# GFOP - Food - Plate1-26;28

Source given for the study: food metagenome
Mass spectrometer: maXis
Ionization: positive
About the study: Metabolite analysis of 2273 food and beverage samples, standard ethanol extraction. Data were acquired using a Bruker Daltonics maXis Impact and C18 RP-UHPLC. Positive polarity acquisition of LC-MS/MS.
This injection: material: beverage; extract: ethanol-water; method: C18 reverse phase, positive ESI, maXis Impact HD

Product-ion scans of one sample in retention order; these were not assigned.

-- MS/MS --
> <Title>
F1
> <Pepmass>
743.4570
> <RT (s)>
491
m/z (Th) | rel_int
----- | -----
743.4460 | 100
309.2793 | 73
310.2820 | 17
133.0868 | 12
740.4406 | 11
740.9401 | 5
177.1111 | 4
599.4997 | 4
175.0984 | 4
135.1167 | 3
365.1043 | 3
89.0634 | 3
155.0686 | 3
239.1542 | 3
247.2397 | 3
375.2061 | 3
481.3833 | 2
138.0530 | 2
265.2526 | 2
741.3912 | 2
741.4470 | 2
95.0848 | 2

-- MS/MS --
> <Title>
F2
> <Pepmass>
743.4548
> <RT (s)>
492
m/z (Th) | rel_int
----- | -----
743.4480 | 100
309.2800 | 57
310.2808 | 14
177.1105 | 7
89.0600 | 5
133.0875 | 5
740.4347 | 4
740.9313 | 4
741.4406 | 3
265.2505 | 3
375.1963 | 3
481.2516 | 3
463.2473 | 3
599.5054 | 3
287.1491 | 3
121.1008 | 2
311.2877 | 2
331.1779 | 2
365.1033 | 2
111.0415 | 2
97.1010 | 2
155.0732 | 2

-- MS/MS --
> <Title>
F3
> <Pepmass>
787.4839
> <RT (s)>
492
m/z (Th) | rel_int
----- | -----
787.4744 | 100
309.2790 | 62
184.0739 | 13
310.2790 | 13
133.0854 | 9
89.0610 | 7
784.4604 | 6
785.4631 | 5
784.9717 | 4
177.1120 | 4
785.9719 | 4
265.2543 | 2
481.2610 | 2

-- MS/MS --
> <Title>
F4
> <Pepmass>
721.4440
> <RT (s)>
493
m/z (Th) | rel_int
----- | -----
721.4359 | 100
309.2786 | 52
310.2824 | 11
365.1071 | 10
133.0862 | 8
718.9236 | 6
718.4226 | 6
184.0758 | 4
719.4244 | 3
177.1107 | 3
265.2495 | 3
719.9233 | 3
89.0618 | 2
155.0690 | 2
137.0590 | 2
381.0797 | 2
311.2867 | 2

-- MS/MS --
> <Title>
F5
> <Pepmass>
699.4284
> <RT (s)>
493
m/z (Th) | rel_int
----- | -----
699.4224 | 100
309.2785 | 61
310.2836 | 22
696.4206 | 9
133.0863 | 8
265.2505 | 6
696.9191 | 6
123.1187 | 4
137.0624 | 4
325.1158 | 4
365.1086 | 4
155.0689 | 3
89.0585 | 3

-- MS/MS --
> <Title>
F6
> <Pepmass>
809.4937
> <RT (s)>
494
m/z (Th) | rel_int
----- | -----
809.4862 | 100
309.2785 | 59
310.2813 | 17
133.0855 | 6
806.9786 | 5
89.0611 | 5
184.0668 | 5
177.1099 | 4
243.1248 | 3
806.4763 | 3
807.4863 | 3
137.0564 | 3
331.1793 | 2
365.1063 | 2
311.2885 | 2
743.4418 | 2
287.1496 | 2

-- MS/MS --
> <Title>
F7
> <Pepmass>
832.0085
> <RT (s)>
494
m/z (Th) | rel_int
----- | -----
832.0018 | 100
309.2785 | 56
365.1078 | 18
310.2836 | 14
829.0388 | 12
133.0869 | 9
828.9967 | 6
828.4893 | 6
184.0747 | 4
747.0051 | 4
645.5817 | 4
829.4847 | 4
830.0184 | 3
789.5292 | 3
177.1123 | 3

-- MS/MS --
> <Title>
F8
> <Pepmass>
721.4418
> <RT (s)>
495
m/z (Th) | rel_int
----- | -----
721.4339 | 100
309.2769 | 69
310.2812 | 20
133.0858 | 7
89.0608 | 6
718.4229 | 5
309.2360 | 5
381.0828 | 4
184.0718 | 3
305.1631 | 3
121.1000 | 3
177.1152 | 3
719.9263 | 3

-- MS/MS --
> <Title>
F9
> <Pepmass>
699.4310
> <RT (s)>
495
m/z (Th) | rel_int
----- | -----
309.2794 | 100
310.2864 | 30
89.0615 | 13
163.0575 | 13
696.4053 | 12
177.1106 | 12
133.0833 | 10
599.4986 | 8
696.9117 | 8
697.4157 | 8
145.0500 | 8
309.2423 | 7

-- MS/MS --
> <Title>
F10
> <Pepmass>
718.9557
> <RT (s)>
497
m/z (Th) | rel_int
----- | -----
309.2793 | 100
365.1060 | 25
310.2848 | 20
716.4668 | 16
184.0744 | 14
133.0874 | 12
715.4581 | 12
177.1103 | 8
311.2782 | 8

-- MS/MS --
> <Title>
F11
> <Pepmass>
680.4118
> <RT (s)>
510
m/z (Th) | rel_int
----- | -----
677.4850 | 100
678.4838 | 57
495.4058 | 52
496.4108 | 17
616.4039 | 8
365.1123 | 8
495.3579 | 7
622.0266 | 6
173.1186 | 6
497.4079 | 5

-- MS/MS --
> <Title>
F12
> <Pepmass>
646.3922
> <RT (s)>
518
m/z (Th) | rel_int
----- | -----
646.3902 | 100
309.2792 | 31
310.2806 | 6
177.1103 | 2
349.1794 | 2

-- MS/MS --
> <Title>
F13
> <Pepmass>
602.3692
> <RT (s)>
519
m/z (Th) | rel_int
----- | -----
602.3636 | 100
309.2786 | 28
310.2819 | 13
365.1021 | 7
599.3630 | 2
311.2847 | 2
165.0936 | 2
133.0907 | 1
366.1067 | 1
175.1415 | 1
95.0862 | 1
149.1311 | 1

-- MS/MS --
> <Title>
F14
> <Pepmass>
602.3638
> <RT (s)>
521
m/z (Th) | rel_int
----- | -----
602.3632 | 100
309.2767 | 24
310.2837 | 6
365.1037 | 6
175.1441 | 3
99.0466 | 2
133.0846 | 1
89.0593 | 1
311.2861 | 1

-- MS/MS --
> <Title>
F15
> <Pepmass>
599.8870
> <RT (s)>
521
m/z (Th) | rel_int
----- | -----
309.2792 | 100
310.2846 | 32
365.1035 | 21
133.0839 | 9
166.0936 | 5

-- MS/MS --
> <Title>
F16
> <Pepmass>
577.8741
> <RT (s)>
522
m/z (Th) | rel_int
----- | -----
309.2786 | 100
310.2816 | 22
133.0863 | 6
89.0621 | 5
107.0858 | 4
265.2555 | 3

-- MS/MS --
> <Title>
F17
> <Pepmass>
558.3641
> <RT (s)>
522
m/z (Th) | rel_int
----- | -----
309.2787 | 100
310.2815 | 23
89.0599 | 5
133.0865 | 5
311.2856 | 3

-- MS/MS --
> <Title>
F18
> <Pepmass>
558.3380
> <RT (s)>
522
m/z (Th) | rel_int
----- | -----
558.3374 | 100
309.2785 | 24
310.2851 | 7
133.0880 | 1
265.2515 | 1
391.1911 | 1
99.0466 | 1
81.0723 | 1
555.8298 | 1
121.1007 | 1
177.1127 | 1

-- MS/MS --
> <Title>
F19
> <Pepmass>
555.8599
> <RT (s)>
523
m/z (Th) | rel_int
----- | -----
309.2783 | 100
310.2820 | 22
133.0861 | 7
311.2845 | 5
121.1025 | 4
347.1689 | 3
89.0598 | 3
265.2558 | 3

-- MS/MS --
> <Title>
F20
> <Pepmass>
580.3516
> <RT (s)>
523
m/z (Th) | rel_int
----- | -----
580.3523 | 100
309.2807 | 66
310.2831 | 16
133.0856 | 5
365.1047 | 3
122.0639 | 3
578.3446 | 3

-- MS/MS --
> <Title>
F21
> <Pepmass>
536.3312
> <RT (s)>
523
m/z (Th) | rel_int
----- | -----
536.3248 | 100
309.2796 | 35
310.2814 | 7
195.0828 | 1
133.0849 | 1
89.0589 | 1
99.0435 | 1
533.3149 | 1
149.1337 | 1
265.2503 | 1

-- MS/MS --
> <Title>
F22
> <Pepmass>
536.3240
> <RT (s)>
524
m/z (Th) | rel_int
----- | -----
536.3254 | 100
309.2792 | 42
310.2838 | 7
89.0607 | 2
195.0892 | 2
365.1049 | 2
121.1038 | 2
109.0999 | 2
311.2895 | 2
133.0868 | 2
95.0869 | 1

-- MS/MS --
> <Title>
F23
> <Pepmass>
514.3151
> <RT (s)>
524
m/z (Th) | rel_int
----- | -----
514.3116 | 100
309.2799 | 41
310.2815 | 12
265.2527 | 3
135.1177 | 3
109.1010 | 2
89.0619 | 2
511.8078 | 1
95.0824 | 1
133.0857 | 1
247.2442 | 1
311.2896 | 1

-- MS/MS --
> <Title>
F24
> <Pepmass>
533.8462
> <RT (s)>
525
m/z (Th) | rel_int
----- | -----
309.2800 | 100
310.2785 | 14
365.1147 | 5
133.0872 | 5
195.0860 | 5
149.1322 | 4
281.0749 | 4

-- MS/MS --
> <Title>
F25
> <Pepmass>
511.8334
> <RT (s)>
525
m/z (Th) | rel_int
----- | -----
309.2803 | 100
310.2827 | 16
89.0618 | 9
133.0817 | 5
81.0708 | 4
87.0456 | 4
109.1003 | 4

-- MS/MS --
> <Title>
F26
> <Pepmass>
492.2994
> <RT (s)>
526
m/z (Th) | rel_int
----- | -----
492.2979 | 100
309.2788 | 64
310.2809 | 18
99.0434 | 5
81.0704 | 4
121.0985 | 4
89.0614 | 3
247.2435 | 3
477.2078 | 3
133.0843 | 3
265.2534 | 3
309.2209 | 3
111.0438 | 3
365.1049 | 3
311.2827 | 3
328.0002 | 3
95.0869 | 3

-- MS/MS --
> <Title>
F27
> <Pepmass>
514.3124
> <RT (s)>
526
m/z (Th) | rel_int
----- | -----
309.2797 | 100
514.3108 | 100
310.2818 | 16
135.1176 | 6
133.0865 | 5
137.1313 | 3
109.1022 | 3

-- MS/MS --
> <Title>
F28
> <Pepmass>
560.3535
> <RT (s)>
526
m/z (Th) | rel_int
----- | -----
560.3536 | 100
309.2783 | 28
558.8372 | 8
558.3400 | 8
310.2832 | 5
557.3384 | 3
393.2062 | 2
265.2511 | 2
353.3075 | 2

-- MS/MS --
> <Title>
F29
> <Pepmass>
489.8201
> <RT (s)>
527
m/z (Th) | rel_int
----- | -----
309.2794 | 100
310.2816 | 33
184.0710 | 9

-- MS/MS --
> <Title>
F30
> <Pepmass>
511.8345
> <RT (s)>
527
m/z (Th) | rel_int
----- | -----
309.2791 | 100
310.2822 | 16
144.0771 | 6
265.2561 | 5
89.0597 | 4
83.0852 | 4

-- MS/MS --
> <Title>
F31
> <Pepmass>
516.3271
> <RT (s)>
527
m/z (Th) | rel_int
----- | -----
516.3285 | 100
309.2797 | 52
310.2809 | 9
514.3109 | 9
514.8132 | 3
133.0857 | 3
89.0601 | 2
247.2445 | 2
121.1029 | 2
81.0694 | 2
311.2896 | 2

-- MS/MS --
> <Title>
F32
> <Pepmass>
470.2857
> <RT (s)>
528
m/z (Th) | rel_int
----- | -----
309.2802 | 100
470.2866 | 86
467.5377 | 81
341.3145 | 23
155.0078 | 20
310.2840 | 19
468.5328 | 16
133.0850 | 14
342.3142 | 12

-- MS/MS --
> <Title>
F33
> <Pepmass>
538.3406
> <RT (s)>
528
m/z (Th) | rel_int
----- | -----
538.3422 | 100
309.2787 | 50
536.3265 | 27
536.8270 | 13
310.2823 | 10
195.0873 | 7
133.0871 | 6
365.1176 | 4

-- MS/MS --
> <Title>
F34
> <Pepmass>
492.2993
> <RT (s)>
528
m/z (Th) | rel_int
----- | -----
309.2789 | 100
310.2821 | 28
89.0604 | 8
133.0915 | 6
265.2546 | 4
184.0735 | 4
311.2861 | 4
492.3000 | 4
135.1164 | 4
365.1067 | 4

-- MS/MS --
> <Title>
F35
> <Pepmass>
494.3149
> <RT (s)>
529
m/z (Th) | rel_int
----- | -----
494.3140 | 100
309.2790 | 45
310.2854 | 10
492.3052 | 4
89.0617 | 3
149.1338 | 3
365.1071 | 3
95.0869 | 2
184.0714 | 2
121.1016 | 2
393.2177 | 2
247.2418 | 2
133.0842 | 2

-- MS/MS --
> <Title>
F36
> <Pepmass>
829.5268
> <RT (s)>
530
m/z (Th) | rel_int
----- | -----
829.5275 | 100
573.4904 | 4
309.2798 | 3
365.1064 | 2
184.0700 | 2
310.2813 | 2
574.4929 | 1
307.2630 | 1
311.2855 | 1
645.5818 | 1
646.5853 | 1
489.2978 | 1
366.1075 | 1

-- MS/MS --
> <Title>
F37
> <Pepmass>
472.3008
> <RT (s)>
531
m/z (Th) | rel_int
----- | -----
472.3005 | 100
309.2795 | 52
310.2847 | 14
89.0614 | 5

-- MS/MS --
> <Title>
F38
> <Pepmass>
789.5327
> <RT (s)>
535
m/z (Th) | rel_int
----- | -----
789.5340 | 100
184.0736 | 9
310.2812 | 5
309.2780 | 4
786.5055 | 1
311.2891 | 1
365.1091 | 1
89.0602 | 1
786.5855 | 1

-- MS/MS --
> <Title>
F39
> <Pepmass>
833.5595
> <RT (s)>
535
m/z (Th) | rel_int
----- | -----
833.5620 | 100
573.4871 | 32
830.5371 | 31
365.1067 | 16
184.0733 | 14
829.5348 | 14
574.4951 | 9
575.5016 | 9
831.5352 | 8
310.2812 | 7
309.2822 | 6
647.5958 | 6
645.5899 | 5
311.2789 | 4
646.5867 | 4

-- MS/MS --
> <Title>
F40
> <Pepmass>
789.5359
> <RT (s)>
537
m/z (Th) | rel_int
----- | -----
184.0733 | 100
789.5353 | 71
786.5028 | 29
365.1095 | 15
785.5050 | 10
787.5156 | 6
605.5584 | 6
309.2770 | 4

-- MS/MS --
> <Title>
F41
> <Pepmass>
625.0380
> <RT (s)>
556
m/z (Th) | rel_int
----- | -----
622.0293 | 100
623.0322 | 17
540.0062 | 10
477.9898 | 4
558.0172 | 3

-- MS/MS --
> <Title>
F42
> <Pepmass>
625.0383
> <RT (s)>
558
m/z (Th) | rel_int
----- | -----
622.0293 | 100
623.0320 | 18
540.0065 | 10
558.0169 | 4
477.9898 | 4

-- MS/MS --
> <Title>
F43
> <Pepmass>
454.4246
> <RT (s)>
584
m/z (Th) | rel_int
----- | -----
452.5195 | 100
187.0379 | 17
184.1362 | 12
270.3184 | 9
138.1278 | 6
436.4148 | 6
408.4171 | 4
452.3705 | 4
188.0415 | 3
271.3126 | 3

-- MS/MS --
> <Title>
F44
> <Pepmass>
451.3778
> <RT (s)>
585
m/z (Th) | rel_int
----- | -----
451.3763 | 100
187.0382 | 26
270.3166 | 8

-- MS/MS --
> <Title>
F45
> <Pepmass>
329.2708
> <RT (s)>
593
m/z (Th) | rel_int
----- | -----
184.0739 | 100
236.2377 | 38
124.9999 | 26
264.2650 | 10
185.0782 | 10
237.2422 | 8
265.2717 | 7
86.0999 | 5

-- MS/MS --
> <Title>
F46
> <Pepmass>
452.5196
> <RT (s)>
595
m/z (Th) | rel_int
----- | -----
452.5189 | 100
187.0354 | 21

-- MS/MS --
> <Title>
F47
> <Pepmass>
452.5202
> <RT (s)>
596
m/z (Th) | rel_int
----- | -----
452.5202 | 100
187.0364 | 23
205.0459 | 3
282.2806 | 3

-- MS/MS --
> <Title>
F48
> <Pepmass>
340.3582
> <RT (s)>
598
m/z (Th) | rel_int
----- | -----
340.3569 | 100
184.0735 | 49
236.2383 | 27
264.2691 | 12
88.0759 | 8
124.9980 | 6
86.0978 | 5
237.2395 | 4
185.0769 | 3
338.3430 | 2
97.0286 | 2
85.0297 | 2
265.2786 | 2
127.0387 | 2
98.9835 | 1

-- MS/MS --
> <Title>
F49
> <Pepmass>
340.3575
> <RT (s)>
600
m/z (Th) | rel_int
----- | -----
340.3580 | 100
184.0737 | 60
236.2375 | 32
88.0770 | 15
124.9993 | 12
264.2683 | 10
86.0978 | 7
185.0784 | 4
338.3446 | 4
237.2397 | 3
149.1338 | 2
265.2725 | 2
71.0501 | 2
145.0499 | 2

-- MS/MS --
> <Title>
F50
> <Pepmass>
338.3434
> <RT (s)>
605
m/z (Th) | rel_int
----- | -----
184.0733 | 100
236.2379 | 48
338.3426 | 20
124.9981 | 17
264.2697 | 12
237.2388 | 8
86.1002 | 7
109.0991 | 5

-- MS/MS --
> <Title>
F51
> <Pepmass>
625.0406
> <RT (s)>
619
m/z (Th) | rel_int
----- | -----
622.0290 | 100
623.0316 | 17
540.0059 | 10
477.9893 | 4
558.0165 | 4
